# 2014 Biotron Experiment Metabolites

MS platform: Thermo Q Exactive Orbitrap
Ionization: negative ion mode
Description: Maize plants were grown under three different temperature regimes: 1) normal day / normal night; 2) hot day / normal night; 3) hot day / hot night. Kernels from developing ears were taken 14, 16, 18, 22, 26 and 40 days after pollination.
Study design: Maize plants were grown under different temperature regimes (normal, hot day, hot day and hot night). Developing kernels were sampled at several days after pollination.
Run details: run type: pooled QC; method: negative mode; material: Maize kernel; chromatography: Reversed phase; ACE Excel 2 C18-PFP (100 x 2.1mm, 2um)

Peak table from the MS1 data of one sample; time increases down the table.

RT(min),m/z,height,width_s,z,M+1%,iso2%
10.38,213.113,4.6e4,4,-,-,-
10.38,264.012,4.4e4,8,-,-,-
10.39,159.103,1.6e5,6,-,-,-
10.40,193.087,4.7e4,6,-,-,-
10.41,607.155,2.1e5,5,1,33,7
10.41,529.138,5.0e4,5,1,41,41
10.42,493.162,8.9e4,6,-,-,-
10.42,75.008,7.0e4,1,-,-,-
10.43,91.013,5.9e4,31,-,-,-
10.44,96.960,2.0e5,6,-,-,-
10.44,186.929,5.7e4,312,-,-,-
10.46,159.979,3.5e4,214,-,-,-
10.47,96.960,2.0e5,1,-,-,-
10.47,140.986,7.9e4,14,-,-,-
10.48,138.020,9.4e4,19,-,-,-
10.48,112.972,8.1e4,24,-,-,-
10.49,181.976,8.9e4,344,-,-,-
10.50,96.960,1.9e5,2,-,-,-
10.50,379.010,3.3e4,5,-,-,-
10.50,75.008,7.7e4,13,-,-,-
10.53,695.401,4.0e4,4,1,47,-
10.53,96.960,1.9e5,3,-,-,-
10.55,211.097,4.6e4,6,-,-,-
10.55,215.128,3.3e5,5,1,11,-
10.55,237.110,7.8e4,5,1,14,-
10.57,92.007,2.4e5,76,-,-,-
10.58,355.043,3.6e4,4,-,-,-
10.58,140.986,7.9e4,4,-,-,-
10.58,333.061,4.4e4,5,-,-,-
10.59,420.906,4.5e4,143,-,-,-
10.60,287.056,2.4e5,5,1,17,-
10.60,89.024,1.5e5,37,-,-,-
10.60,172.941,4.0e4,301,-,-,-
10.61,146.961,1.6e5,22,-,-,-
10.61,493.162,8.4e4,4,1,33,-
10.61,607.155,5.3e4,6,-,-,-
10.62,96.960,2.0e5,4,-,-,-
10.62,301.072,5.0e4,5,1,20,-
10.63,93.007,1.1e5,34,-,-,-
10.63,465.207,5.2e4,6,1,26,-
10.64,397.219,1.7e5,6,1,23,-
10.64,180.079,6.4e4,5,-,-,-
10.65,168.030,4.0e4,10,-,-,-
10.65,157.087,3.6e4,8,-,-,-
10.65,224.999,3.4e4,124,-,-,-
10.65,170.944,1.0e5,5,-,-,-
10.65,140.986,7.8e4,4,-,-,-
10.66,333.022,1.8e5,4,1,11,-
10.66,129.019,3.4e4,12,-,-,-
10.67,173.118,8.9e4,5,-,-,-
10.69,310.163,1.4e5,5,1,17,-
10.70,449.276,9.4e4,6,1,27,-
10.70,378.151,3.7e4,5,-,-,-
10.72,96.960,2.1e5,7,-,-,-
10.72,113.024,5.9e4,321,-,-,-
10.73,225.113,4.2e4,6,-,-,-
10.73,128.035,4.1e4,47,-,-,-
10.74,114.934,3.6e4,199,-,-,-
10.75,225.150,1.2e5,4,1,15,-
10.75,75.008,7.8e4,8,-,-,-
10.75,194.924,3.4e4,152,-,-,-
10.75,267.087,8.3e4,4,1,14,-
10.75,169.087,5.3e4,5,-,-,-
10.76,269.139,3.7e4,6,-,-,-
10.77,238.932,1.6e5,342,1,6,-
10.77,129.019,3.7e4,4,-,-,-
10.77,90.981,3.4e4,10,-,-,-
10.78,96.960,2.0e5,4,-,-,-
10.78,844.257,3.4e4,4,1,42,-
10.80,170.944,1.1e5,5,-,-,-
10.81,146.961,1.6e5,11,-,-,-
10.81,140.986,8.6e4,10,-,-,-
10.81,75.008,8.2e4,13,-,-,-
10.84,96.960,2.0e5,2,-,-,-
10.85,227.128,6.9e4,4,1,14,-
10.88,96.960,2.0e5,3,-,-,-
10.88,98.024,5.4e4,19,-,-,-
10.89,117.929,7.5e4,440,-,-,-
10.90,460.193,4.8e4,4,1,20,-
10.91,392.205,1.2e5,4,1,24,-
10.91,112.972,8.2e4,17,-,-,-
10.91,90.994,4.9e4,5,-,-,-
10.92,113.017,5.5e4,17,-,-,-
10.93,165.979,7.3e4,6,-,-,-
10.94,184.916,6.5e4,328,-,-,-
10.97,112.004,4.1e4,118,-,-,-
10.97,394.226,4.2e4,5,1,31,-
10.97,198.078,4.0e4,5,-,-,-
10.99,280.983,2.7e5,6,-,-,-
10.99,146.961,1.5e5,6,-,-,-
11.00,96.960,1.9e5,5,-,-,-
11.00,322.977,3.5e4,5,-,-,-
11.01,104.954,2.3e5,428,-,-,-
11.01,170.944,1.1e5,18,-,-,-
11.01,127.015,9.9e4,218,-,-,-
11.03,309.171,5.0e4,5,1,18,-
11.03,75.008,7.7e4,13,-,-,-
11.04,409.019,6.3e4,5,-,-,-
11.04,254.916,4.2e4,161,-,-,-
11.05,202.051,8.1e4,5,1,14,-
11.05,308.916,3.9e4,176,-,-,-
11.07,96.960,1.9e5,3,-,-,-
11.07,101.024,6.2e4,35,-,-,-
11.08,197.963,5.1e4,229,-,-,-
11.09,207.102,3.8e4,5,-,-,-
11.09,313.238,3.4e4,4,-,-,-
11.11,229.144,2.8e5,4,1,14,-
11.11,345.228,3.6e4,11,1,26,-
11.11,251.126,7.1e4,5,1,12,-
11.12,374.906,5.1e4,257,-,-,-
11.13,140.986,9.6e4,24,-,-,-
11.14,96.960,1.9e5,5,-,-,-
11.14,112.972,6.9e4,15,-,-,-
11.14,112.953,5.7e4,4,-,-,-
11.15,170.944,1.1e5,4,-,-,-
11.16,89.024,1.6e5,29,-,-,-
11.16,394.226,5.1e4,6,1,32,-
11.17,146.961,1.5e5,17,-,-,-
11.17,87.008,2.1e5,16,-,-,-
11.17,283.041,4.0e4,5,-,-,-
11.17,683.438,3.3e4,3,1,43,-
11.18,93.007,1.1e5,41,-,-,-
11.18,449.276,8.1e4,5,1,24,-
11.18,192.929,7.2e4,311,-,-,-
11.18,465.207,6.3e4,5,1,20,-
11.18,397.220,1.5e5,6,1,20,-
11.18,322.913,5.8e4,191,-,-,-
11.19,194.095,6.0e4,4,-,-,-
11.20,96.960,1.9e5,5,-,-,-
11.20,173.118,1.1e5,8,1,15,-
11.21,331.082,3.5e4,5,-,-,-
11.23,247.059,3.3e5,5,1,14,-
11.23,181.087,7.7e4,6,-,-,-
11.23,240.929,6.2e4,278,-,-,-
11.24,180.079,3.0e5,6,1,11,-
11.24,315.046,6.7e4,5,1,14,-
11.24,384.935,2.9e5,389,-,-,-
11.24,306.918,1.1e5,285,-,-,-
11.24,301.202,4.4e4,5,-,-,-
11.27,327.217,2.1e5,10,1,22,-
11.27,395.205,4.8e4,8,1,31,-
11.27,75.008,6.8e4,5,-,-,-
11.28,214.018,1.4e5,7,-,-,-
11.29,112.973,7.8e4,5,-,-,-
11.29,101.024,6.3e4,27,-,-,-
11.29,90.994,4.8e4,27,-,-,-
11.30,75.008,6.8e4,1,-,-,-
11.30,113.016,4.5e4,8,-,-,-
11.31,169.087,2.8e5,5,1,9,-
11.31,237.074,7.6e4,5,-,-,-
11.31,819.234,4.8e4,5,1,50,-
11.32,211.134,3.4e4,7,-,-,-
11.33,457.067,3.4e4,10,1,36,-
11.34,140.986,1.0e5,8,-,-,-
11.35,91.026,3.3e4,38,-,-,-
11.36,146.923,5.1e4,291,-,-,-
11.36,75.008,7.4e4,9,-,-,-
11.36,250.965,3.6e4,255,-,-,-
11.37,165.092,4.1e4,4,-,-,-
11.37,146.961,1.3e5,2,-,-,-
11.38,227.128,3.6e4,5,-,-,-
11.40,142.982,3.4e4,46,-,-,-
11.41,199.097,6.2e4,5,1,15,-
11.42,187.134,8.0e4,5,-,-,-
11.43,89.024,1.7e5,8,-,-,-
11.43,140.986,1.0e5,8,-,-,-
11.43,256.939,9.0e4,7,-,-,-
11.43,188.951,2.1e5,6,-,-,-
11.43,114.990,1.7e5,213,-,-,-
11.43,190.948,1.3e5,6,1,7,18
11.43,258.936,5.0e4,7,-,-,-
11.43,217.144,3.7e4,13,-,-,-
11.46,96.960,2.1e5,7,-,-,-
11.47,146.961,1.3e5,2,-,-,-
11.48,146.961,1.4e5,4,-,-,-
11.48,75.008,6.9e4,2,-,-,-
11.51,96.960,1.9e5,2,-,-,-
11.51,259.191,4.3e4,4,-,-,-
11.52,289.069,3.6e4,9,-,-,-
11.53,221.082,1.5e5,8,-,-,-
11.53,170.944,1.1e5,32,-,-,-
11.53,182.977,3.8e4,272,-,-,-
11.53,96.960,1.8e5,4,-,-,-
11.54,285.207,7.7e4,16,-,-,-
11.54,75.008,7.6e4,3,-,-,-
11.56,140.986,1.1e5,6,-,-,-
11.56,315.182,6.8e4,5,1,26,-
11.56,447.134,3.7e4,5,-,-,-
11.57,112.953,5.6e4,8,-,-,-
11.60,96.960,1.8e5,2,-,-,-
11.62,146.961,1.2e5,7,-,-,-
11.63,171.103,5.2e4,11,-,-,-
11.63,113.016,4.4e4,6,-,-,-
11.63,243.160,4.2e5,4,1,16,-
11.63,265.142,1.1e5,4,1,12,-
11.64,96.960,1.9e5,2,-,-,-
11.64,333.129,3.5e4,5,-,-,-
11.65,330.979,1.1e5,8,1,10,-
11.66,387.286,9.1e4,5,1,31,-
11.66,247.059,8.8e4,6,1,17,-
11.66,180.079,5.4e4,8,1,19,-
11.66,394.976,4.0e5,9,-,-,-
11.66,96.960,1.8e5,2,-,-,-
11.67,179.071,2.5e5,7,1,10,-
11.67,87.008,2.0e5,49,-,-,-
11.67,395.211,8.1e4,6,1,26,-
11.67,75.008,7.4e4,15,-,-,-
11.69,360.275,4.7e4,5,1,22,-
11.69,395.979,3.7e4,8,-,-,-
11.70,140.986,1.2e5,33,-,-,-
11.72,317.951,5.3e4,253,-,-,-
11.72,270.207,4.9e4,4,-,-,-
11.73,96.960,1.8e5,2,-,-,-
11.74,207.102,1.2e5,5,1,13,-
11.75,251.092,1.1e5,5,-,-,-
11.76,253.144,1.7e5,5,-,-,-
11.76,90.994,5.1e4,12,-,-,-
11.76,321.131,4.5e4,5,1,25,-
11.77,485.019,1.5e5,6,1,27,12
11.77,883.227,4.0e4,5,1,53,-
11.78,861.246,3.0e5,5,1,46,16
11.78,397.221,1.4e5,5,1,22,-
11.78,112.953,5.2e4,9,-,-,-
11.79,465.207,4.4e4,6,1,30,-
11.81,285.207,7.2e4,6,1,15,-
11.82,113.016,4.9e4,7,-,-,-
11.84,681.421,4.2e5,4,1,44,11
11.84,749.409,6.4e4,4,1,48,-
11.85,331.249,6.5e4,9,1,24,-
11.86,91.003,1.1e5,2,-,-,-
11.86,205.087,4.5e4,8,-,-,-
11.86,98.024,5.7e4,132,-,-,-
11.87,146.961,1.1e5,42,-,-,-
11.89,311.186,7.2e4,5,1,20,-
11.89,112.954,5.4e4,8,-,-,-
11.89,193.087,6.1e4,5,-,-,-
11.90,75.008,7.2e4,19,-,-,-
11.91,101.024,5.8e4,21,-,-,-
11.92,313.165,4.6e4,4,1,10,-
11.92,325.202,4.2e4,9,-,-,-
11.93,96.960,1.9e5,12,-,-,-
11.93,187.134,9.4e4,9,-,-,-
11.94,331.042,8.4e4,6,-,-,-
11.95,588.897,3.7e4,132,-,-,-
11.96,112.954,5.4e4,5,-,-,-
11.97,112.982,1.5e5,108,-,-,-
11.97,287.222,4.2e4,6,-,-,-
11.99,285.207,9.0e4,5,1,17,-
12.01,128.960,5.3e4,429,-,-,-
12.01,307.155,3.4e4,5,-,-,-
12.02,93.007,1.1e5,39,-,-,-
12.02,112.972,7.6e4,8,-,-,-
12.02,90.994,4.4e4,6,-,-,-
12.04,89.024,1.8e5,62,-,-,-
12.04,91.013,4.9e4,13,-,-,-
12.04,241.144,4.0e4,14,-,-,-
12.05,593.272,8.8e4,4,1,28,-
12.06,96.960,1.9e5,7,-,-,-
12.06,296.997,4.2e4,6,-,-,-
12.08,285.117,7.9e4,6,1,18,-
12.09,360.275,2.9e5,5,1,22,3
12.09,142.982,5.5e4,41,-,-,-
12.11,201.149,4.3e4,5,-,-,-
12.12,257.175,6.6e4,5,-,-,-
12.12,249.964,9.6e4,424,-,-,-
12.12,473.181,3.5e4,5,-,-,-
12.13,170.944,1.0e5,99,-,-,-
12.13,112.953,5.4e4,7,-,-,-
12.13,269.176,3.8e4,10,-,-,-
12.15,287.222,5.5e4,5,-,-,-
12.15,90.994,4.0e4,2,-,-,-
12.16,96.960,1.8e5,11,-,-,-
12.17,452.922,1.4e5,224,-,-,-
12.19,92.007,2.2e5,41,-,-,-
12.19,379.209,3.6e4,14,1,26,-
12.20,593.272,5.1e4,4,1,28,-
12.20,279.160,4.6e4,6,1,13,-
12.21,177.092,9.0e4,5,1,17,-
12.21,221.154,7.3e4,5,1,14,-
12.21,312.226,3.6e4,21,-,-,-
12.22,429.150,2.1e5,5,1,19,-
12.22,236.105,7.6e4,5,1,16,-
12.22,497.139,4.8e4,5,1,23,-
12.22,356.244,3.4e4,7,-,-,-
12.22,273.207,3.3e4,6,-,-,-
12.23,395.243,4.0e4,5,-,-,-
12.23,113.018,3.8e4,5,-,-,-
12.25,360.275,1.9e5,6,1,24,-
12.26,251.132,6.2e4,4,-,-,-
12.27,285.207,1.3e5,6,1,18,-
12.27,75.008,7.1e4,45,-,-,-
12.28,309.171,4.0e5,5,1,19,-
12.28,445.975,3.7e4,10,-,-,-
12.29,87.008,1.8e5,12,-,-,-
12.29,377.157,8.9e4,5,1,26,-
12.30,96.960,1.6e5,2,-,-,-
12.30,380.976,7.4e4,10,1,11,-
12.30,444.972,3.4e5,10,-,-,-
12.30,207.139,8.9e4,6,-,-,-
12.31,91.013,4.2e4,3,-,-,-
12.31,533.349,6.5e4,5,1,36,-
12.32,101.024,6.3e4,23,-,-,-
12.32,113.017,5.5e4,12,-,-,-
12.33,112.972,8.1e4,10,-,-,-
12.34,142.981,5.7e4,7,-,-,-
12.34,90.994,4.5e4,2,-,-,-
12.35,96.960,1.7e5,6,-,-,-
12.36,358.260,3.6e4,4,-,-,-
12.37,112.954,5.1e4,11,-,-,-
12.39,313.239,2.4e5,8,1,21,2
12.39,287.223,1.5e5,5,1,15,-
12.39,381.226,4.9e4,9,-,-,-
12.40,721.365,2.0e5,4,1,38,9
12.40,789.351,4.1e4,4,1,57,-
12.40,91.013,3.9e4,7,-,-,-
12.40,355.210,3.4e4,4,-,-,-
12.40,112.953,5.2e4,17,-,-,-
12.42,146.961,8.2e4,48,-,-,-
12.43,731.265,8.0e4,4,1,36,-
12.43,799.250,3.6e4,4,-,-,-
12.44,663.275,2.6e5,4,1,32,9
12.44,435.297,7.2e4,5,1,24,-
12.45,343.212,6.0e4,6,1,24,-
12.45,399.008,3.7e4,6,-,-,-
12.46,475.027,2.7e5,7,1,22,-
12.46,412.966,2.6e5,8,-,-,-
12.46,140.986,1.4e5,17,-,-,-
12.46,397.011,9.1e4,6,-,-,-
12.46,368.977,1.0e5,10,-,-,-
12.49,239.129,3.6e4,5,-,-,-
12.51,285.207,1.5e5,5,1,18,-
12.51,185.118,5.8e4,8,-,-,-
12.52,287.223,1.6e5,5,1,19,-
12.53,87.008,1.7e5,15,1,5,-
12.53,281.062,6.9e4,6,-,-,-
12.54,142.981,6.5e4,7,-,-,-
12.54,140.986,1.3e5,13,-,-,-
12.55,96.960,1.8e5,13,-,-,-
12.55,474.262,7.4e4,3,1,22,-
12.55,358.260,3.5e4,6,-,-,-
12.56,505.256,9.1e4,5,1,27,-
12.57,721.365,1.8e5,4,1,35,13
12.57,142.982,6.3e4,6,-,-,-
12.58,789.352,4.0e4,4,1,51,-
12.60,663.275,1.3e5,4,1,34,12
12.60,98.955,6.7e4,170,-,-,-
12.60,731.265,4.7e4,4,1,29,-
12.61,309.171,3.0e5,5,1,18,-
12.61,520.909,6.4e4,183,-,-,-
12.61,271.191,5.3e4,6,1,19,-
12.61,377.158,5.2e4,5,1,33,-
12.62,327.218,1.1e5,12,1,20,-
12.62,481.042,4.3e4,4,1,35,-
12.62,91.012,4.2e4,2,-,-,-
12.63,112.954,4.9e4,5,-,-,-
12.64,113.018,5.6e4,1,-,-,-
12.64,420.250,6.3e4,5,1,31,-
12.64,249.149,5.1e4,7,-,-,-
12.66,113.016,4.4e4,4,-,-,-
12.66,476.278,7.2e4,6,1,32,-
12.66,142.982,6.2e4,2,-,-,-
12.67,112.973,8.8e4,4,-,-,-
12.67,90.994,5.1e4,4,-,-,-
12.67,112.955,4.7e4,2,-,-,-
12.68,93.007,1.1e5,38,-,-,-
12.69,191.108,4.4e5,6,1,14,-
12.69,113.017,5.2e4,3,-,-,-
12.70,96.960,1.7e5,5,-,-,-
12.70,474.262,1.5e5,4,1,30,-
12.71,520.267,2.9e5,5,1,28,6
12.71,307.116,1.2e5,5,1,20,-
12.71,542.250,7.0e4,5,1,28,-
12.72,563.319,6.8e4,5,1,15,-
12.72,91.013,4.4e4,4,-,-,-
12.72,571.288,3.3e4,4,1,37,-
12.72,195.139,3.5e4,4,-,-,-
12.73,114.990,1.7e5,274,-,-,-
12.75,96.960,1.6e5,13,-,-,-
12.76,215.165,5.2e4,5,-,-,-
12.77,87.008,1.7e5,9,-,-,-
12.77,512.298,5.0e4,4,1,35,-
12.78,311.186,3.2e5,5,1,20,-
12.78,140.986,1.4e5,11,-,-,-
12.78,379.173,4.8e4,4,-,-,-
12.79,142.996,5.4e4,242,-,-,-
12.79,101.024,6.5e4,24,-,-,-
12.80,401.122,1.9e5,6,1,18,5
12.80,469.110,8.2e4,4,1,17,-
12.80,142.982,7.3e4,9,-,-,-
12.80,346.994,3.7e4,3,-,-,-
12.80,365.140,3.7e4,7,-,-,-
12.80,112.954,5.7e4,5,-,-,-
12.82,111.020,1.5e5,180,1,7,-
12.82,713.351,5.6e4,4,1,39,-
12.82,323.106,3.4e4,6,-,-,-
12.83,791.368,3.8e5,4,1,38,11
12.83,859.357,1.1e5,4,1,50,13
12.84,112.972,8.5e4,19,-,-,-
12.85,562.315,4.7e5,5,1,31,6
12.85,113.018,5.2e4,10,-,-,-
